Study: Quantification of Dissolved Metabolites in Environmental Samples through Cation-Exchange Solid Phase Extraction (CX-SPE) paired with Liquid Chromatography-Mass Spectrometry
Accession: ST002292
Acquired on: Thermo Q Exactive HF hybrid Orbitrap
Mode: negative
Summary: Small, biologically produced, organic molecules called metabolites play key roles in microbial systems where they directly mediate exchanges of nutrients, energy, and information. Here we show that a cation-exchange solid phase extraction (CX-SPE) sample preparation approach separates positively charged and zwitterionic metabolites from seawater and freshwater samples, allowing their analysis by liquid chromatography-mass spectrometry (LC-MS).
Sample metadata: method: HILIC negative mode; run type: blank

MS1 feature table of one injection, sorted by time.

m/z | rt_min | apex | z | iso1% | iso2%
149.083 | 3.05 | 5.7e4 | - | - | -
132.020 | 3.05 | 5.0e4 | - | - | -
182.047 | 3.05 | 4.9e4 | - | - | -
101.035 | 3.05 | 4.7e4 | - | - | -
215.093 | 3.05 | 4.6e4 | - | - | -
93.017 | 3.05 | 4.5e4 | - | - | -
170.046 | 3.05 | 4.4e4 | - | - | -
229.085 | 3.05 | 4.3e4 | - | - | -
108.019 | 3.08 | 2.1e5 | - | - | -
378.146 | 3.08 | 7.0e4 | - | - | -
127.003 | 3.08 | 5.3e4 | - | - | -
123.067 | 3.10 | 2.8e5 | - | - | -
169.053 | 3.10 | 9.3e4 | - | - | -
152.046 | 3.10 | 8.2e4 | - | - | -
130.057 | 3.10 | 5.7e4 | - | - | -
176.094 | 3.10 | 5.3e4 | - | - | -
112.051 | 3.10 | 4.9e4 | - | - | -
231.005 | 3.10 | 4.4e4 | - | - | -
185.154 | 3.10 | 4.1e4 | - | - | -
201.023 | 3.11 | 1.9e5 | - | - | -
61.998 | 3.11 | 8.8e4 | - | - | -
122.060 | 3.11 | 5.2e4 | - | - | -
94.997 | 3.11 | 4.3e4 | - | - | -
128.054 | 3.14 | 1.1e5 | - | - | -
157.991 | 3.14 | 6.7e4 | - | - | -
96.969 | 3.14 | 4.5e4 | - | - | -
243.009 | 3.14 | 4.1e4 | - | - | -
76.987 | 3.16 | 8.4e4 | - | - | -
122.024 | 3.16 | 6.0e4 | - | - | -
136.015 | 3.18 | 6.3e4 | - | - | -
284.024 | 3.18 | 4.8e4 | - | - | -
113.024 | 3.18 | 4.7e4 | - | - | -
115.076 | 3.19 | 2.6e5 | - | - | -
100.960 | 3.19 | 5.4e4 | - | - | -
178.054 | 3.19 | 5.2e4 | - | - | -
205.025 | 3.19 | 5.1e4 | - | - | -
76.003 | 3.21 | 4.2e4 | - | - | -
200.986 | 3.22 | 6.8e4 | - | - | -
120.975 | 3.22 | 5.2e4 | - | - | -
182.997 | 3.22 | 5.1e4 | - | - | -
227.623 | 3.22 | 4.7e4 | - | - | -
211.279 | 3.22 | 4.5e4 | - | - | -
69.008 | 3.24 | 1.4e5 | - | - | -
144.975 | 3.24 | 6.1e4 | - | - | -
61.010 | 3.24 | 5.9e4 | - | - | -
166.014 | 3.25 | 8.2e4 | - | - | -
139.051 | 3.25 | 8.1e4 | - | - | -
212.020 | 3.25 | 6.3e4 | - | - | -
231.005 | 3.25 | 6.2e4 | - | - | -
254.104 | 3.25 | 5.5e4 | - | - | -
94.963 | 3.25 | 4.1e4 | - | - | -
164.986 | 3.27 | 1.9e5 | - | - | -
167.034 | 3.27 | 1.9e5 | - | - | -
202.020 | 3.27 | 1.3e5 | - | - | -
421.170 | 3.27 | 6.2e4 | - | - | -
61.027 | 3.27 | 6.0e4 | - | - | -
187.081 | 3.27 | 4.2e4 | - | - | -
148.070 | 3.27 | 4.1e4 | - | - | -
116.934 | 3.29 | 3.2e5 | - | - | -
154.050 | 3.29 | 9.1e4 | - | - | -
179.057 | 3.29 | 7.7e4 | - | - | -
112.040 | 3.29 | 7.1e4 | - | - | -
88.003 | 3.29 | 6.0e4 | - | - | -
205.018 | 3.30 | 8.2e4 | - | - | -
129.055 | 3.32 | 1.2e5 | - | - | -
151.006 | 3.32 | 1.0e5 | - | - | -
199.062 | 3.32 | 6.0e4 | - | - | -
226.073 | 3.32 | 4.6e4 | - | - | -
94.004 | 3.32 | 4.5e4 | - | - | -
227.620 | 3.32 | 4.5e4 | - | - | -
126.952 | 3.33 | 1.7e5 | - | - | -
213.023 | 3.33 | 1.3e5 | - | - | -
197.083 | 3.33 | 5.7e4 | - | - | -
201.514 | 3.33 | 4.5e4 | - | - | -
79.956 | 3.35 | 3.1e5 | - | - | -
136.040 | 3.35 | 1.1e5 | - | - | -
181.014 | 3.35 | 6.7e4 | - | - | -
83.049 | 3.35 | 4.3e4 | - | - | -
128.009 | 3.36 | 1.5e5 | - | - | -
122.035 | 3.38 | 2.6e5 | - | - | -
123.067 | 3.38 | 2.1e5 | - | - | -
88.039 | 3.38 | 1.0e5 | - | - | -
93.045 | 3.38 | 7.5e4 | - | - | -
125.899 | 3.38 | 6.9e4 | - | - | -
142.947 | 3.40 | 4.9e4 | - | - | -
250.145 | 3.40 | 4.1e4 | - | - | -
217.997 | 3.43 | 7.6e4 | - | - | -
146.965 | 3.46 | 5.2e4 | - | - | -
227.617 | 3.46 | 4.7e4 | - | - | -
134.009 | 3.47 | 1.1e5 | - | - | -
186.113 | 3.47 | 5.4e4 | - | - | -
156.056 | 3.49 | 1.3e5 | - | - | -
170.072 | 3.49 | 5.6e4 | - | - | -
181.052 | 3.49 | 5.4e4 | - | - | -
379.139 | 3.49 | 4.4e4 | - | - | -
204.034 | 3.52 | 1.3e5 | - | - | -
183.030 | 3.52 | 5.5e4 | - | - | -
93.017 | 3.52 | 4.6e4 | - | - | -
122.035 | 3.54 | 3.5e5 | - | - | -
141.001 | 3.54 | 8.8e4 | - | - | -
121.059 | 3.54 | 5.8e4 | - | - | -
179.093 | 3.54 | 4.4e4 | - | - | -
266.013 | 3.54 | 4.1e4 | - | - | -
115.998 | 3.55 | 9.5e4 | - | - | -
111.044 | 3.55 | 4.4e4 | - | - | -
151.039 | 3.55 | 4.2e4 | - | - | -
61.027 | 3.57 | 5.0e4 | - | - | -
160.991 | 3.58 | 1.5e5 | - | - | -
188.990 | 3.58 | 1.3e5 | - | - | -
225.077 | 3.58 | 5.4e4 | - | - | -
214.018 | 3.60 | 4.6e4 | - | - | -
90.009 | 3.62 | 3.1e5 | - | - | -
65.997 | 3.62 | 2.9e5 | - | - | -
99.019 | 3.62 | 2.8e5 | - | - | -
93.008 | 3.62 | 2.7e5 | - | - | -
108.019 | 3.62 | 2.6e5 | - | - | -
121.040 | 3.62 | 2.0e5 | - | - | -
76.987 | 3.62 | 1.4e5 | - | - | -
151.062 | 3.62 | 9.6e4 | - | - | -
150.030 | 3.62 | 6.4e4 | - | - | -
172.070 | 3.62 | 6.1e4 | - | - | -
170.046 | 3.62 | 5.5e4 | - | - | -
132.020 | 3.62 | 5.5e4 | - | - | -
198.954 | 3.62 | 5.4e4 | - | - | -
159.031 | 3.62 | 5.0e4 | - | - | -
212.876 | 3.62 | 5.0e4 | - | - | -
189.030 | 3.62 | 4.5e4 | - | - | -
93.020 | 3.62 | 4.4e4 | - | - | -
61.017 | 3.63 | 9.4e4 | - | - | -
182.039 | 3.63 | 5.3e4 | - | - | -
227.002 | 3.63 | 5.2e4 | - | - | -
139.975 | 3.63 | 4.5e4 | - | - | -
211.279 | 3.63 | 4.5e4 | - | - | -
197.009 | 3.65 | 2.5e5 | 2 | 29 | -
183.992 | 3.65 | 1.1e5 | - | - | -
226.018 | 3.65 | 1.1e5 | - | - | -
146.055 | 3.65 | 7.4e4 | - | - | -
61.027 | 3.65 | 7.4e4 | - | - | -
176.057 | 3.65 | 6.3e4 | - | - | -
146.046 | 3.65 | 6.1e4 | - | - | -
87.019 | 3.65 | 5.9e4 | - | - | -
61.010 | 3.65 | 5.7e4 | - | - | -
227.613 | 3.65 | 5.7e4 | - | - | -
215.105 | 3.65 | 5.5e4 | - | - | -
252.101 | 3.65 | 5.1e4 | - | - | -
257.116 | 3.65 | 5.1e4 | - | - | -
164.066 | 3.65 | 5.0e4 | - | - | -
147.019 | 3.65 | 4.8e4 | - | - | -
215.069 | 3.65 | 4.8e4 | - | - | -
172.051 | 3.65 | 4.4e4 | - | - | -
269.104 | 3.65 | 4.4e4 | - | - | -
93.028 | 3.65 | 4.2e4 | - | - | -
164.057 | 3.65 | 4.2e4 | - | - | -
122.035 | 3.66 | 3.4e5 | - | - | -
69.008 | 3.66 | 1.8e5 | - | - | -
201.012 | 3.66 | 1.5e5 | - | - | -
104.024 | 3.66 | 1.1e5 | - | - | -
94.004 | 3.66 | 7.3e4 | - | - | -
243.100 | 3.66 | 7.1e4 | - | - | -
141.074 | 3.66 | 6.7e4 | - | - | -
114.068 | 3.66 | 4.8e4 | - | - | -
177.042 | 3.66 | 4.3e4 | - | - | -
229.018 | 3.68 | 1.9e5 | - | - | -
127.039 | 3.68 | 1.2e5 | - | - | -
181.992 | 3.68 | 1.2e5 | - | - | -
212.132 | 3.68 | 5.5e4 | - | - | -
158.126 | 3.68 | 4.6e4 | - | - | -
310.957 | 3.68 | 4.4e4 | - | - | -
257.240 | 3.68 | 4.3e4 | - | - | -
243.088 | 3.68 | 4.2e4 | - | - | -
79.956 | 3.69 | 3.3e5 | - | - | -
83.049 | 3.69 | 5.2e4 | - | - | -
113.023 | 3.69 | 4.8e4 | - | - | -
169.069 | 3.71 | 2.8e5 | - | - | -
131.071 | 3.71 | 2.0e5 | - | - | -
101.060 | 3.71 | 1.9e5 | - | - | -
142.014 | 3.71 | 5.6e4 | - | - | -
179.057 | 3.71 | 5.5e4 | - | - | -
123.067 | 3.73 | 2.0e5 | - | - | -
209.010 | 3.73 | 1.5e5 | - | - | -
174.513 | 3.73 | 1.1e5 | - | - | -
174.067 | 3.73 | 8.6e4 | - | - | -
128.941 | 3.73 | 8.1e4 | - | - | -
125.899 | 3.73 | 6.5e4 | - | - | -
200.174 | 3.73 | 5.9e4 | - | - | -
139.014 | 3.73 | 4.7e4 | - | - | -
197.999 | 3.73 | 4.6e4 | - | - | -
225.023 | 3.73 | 4.5e4 | - | - | -
189.089 | 3.73 | 4.2e4 | - | - | -
221.082 | 3.74 | 2.0e5 | - | - | -
165.055 | 3.74 | 6.1e4 | - | - | -
177.092 | 3.74 | 5.5e4 | - | - | -
172.097 | 3.74 | 4.4e4 | - | - | -
155.071 | 3.76 | 2.6e5 | - | - | -
167.053 | 3.76 | 1.6e5 | - | - | -
212.015 | 3.76 | 1.5e5 | - | - | -
163.007 | 3.76 | 1.4e5 | - | - | -
199.062 | 3.76 | 1.0e5 | - | - | -
154.062 | 3.76 | 6.3e4 | - | - | -
127.076 | 3.76 | 6.3e4 | - | - | -
